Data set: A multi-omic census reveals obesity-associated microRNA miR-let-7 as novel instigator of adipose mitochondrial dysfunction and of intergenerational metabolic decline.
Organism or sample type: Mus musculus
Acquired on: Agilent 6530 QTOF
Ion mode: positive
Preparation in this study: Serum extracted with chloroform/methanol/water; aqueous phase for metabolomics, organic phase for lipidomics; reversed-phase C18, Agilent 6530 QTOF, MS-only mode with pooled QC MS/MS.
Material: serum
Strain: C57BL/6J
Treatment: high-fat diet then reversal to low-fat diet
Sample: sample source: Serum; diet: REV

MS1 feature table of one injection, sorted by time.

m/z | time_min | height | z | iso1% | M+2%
97.969 | 4.16 | 1.4e3 | - | - | -
102.127 | 4.16 | 1.0e3 | - | - | -
172.956 | 4.16 | 9.4e2 | - | - | -
279.143 | 4.16 | 8.4e2 | - | - | -
147.073 | 4.16 | 7.7e2 | - | - | -
267.144 | 4.16 | 3.0e3 | - | - | -
408.223 | 4.16 | 2.6e3 | 2 | 50 | -
263.144 | 4.16 | 1.1e3 | - | - | -
100.156 | 4.16 | 1.0e3 | - | - | -
179.990 | 4.17 | 1.8e3 | - | - | -
559.294 | 4.17 | 1.4e3 | - | - | -
178.121 | 4.17 | 1.4e3 | - | - | -
357.093 | 4.17 | 1.3e3 | - | - | -
116.976 | 4.17 | 1.1e3 | - | - | -
98.984 | 4.17 | 9.3e2 | - | - | -
256.172 | 4.17 | 6.9e2 | - | - | -
245.099 | 4.17 | 2.7e3 | - | - | -
261.132 | 4.17 | 2.1e3 | - | - | -
460.239 | 4.17 | 1.7e3 | - | - | -
465.195 | 4.17 | 1.7e3 | - | - | -
110.011 | 4.17 | 1.1e3 | - | - | -
223.990 | 4.17 | 1.1e3 | - | - | -
109.077 | 4.17 | 9.4e2 | - | - | -
388.218 | 4.17 | 8.0e2 | - | - | -
84.961 | 4.17 | 7.3e2 | - | - | -
434.201 | 4.18 | 2.9e3 | - | - | -
559.494 | 4.18 | 1.3e3 | - | - | -
240.147 | 4.18 | 8.8e2 | - | - | -
487.175 | 4.18 | 7.8e2 | - | - | -
552.261 | 4.18 | 7.8e2 | - | - | -
207.984 | 4.18 | 7.5e2 | - | - | -
206.149 | 4.18 | 7.3e2 | - | - | -
90.009 | 4.18 | 7.0e2 | - | - | -
557.273 | 4.18 | 3.8e3 | - | - | -
412.219 | 4.18 | 2.2e3 | - | - | -
140.068 | 4.18 | 2.1e3 | - | - | -
429.243 | 4.18 | 1.9e3 | - | - | -
127.039 | 4.18 | 1.1e3 | - | - | -
559.092 | 4.18 | 9.7e2 | - | - | -
577.201 | 4.19 | 3.6e3 | - | - | -
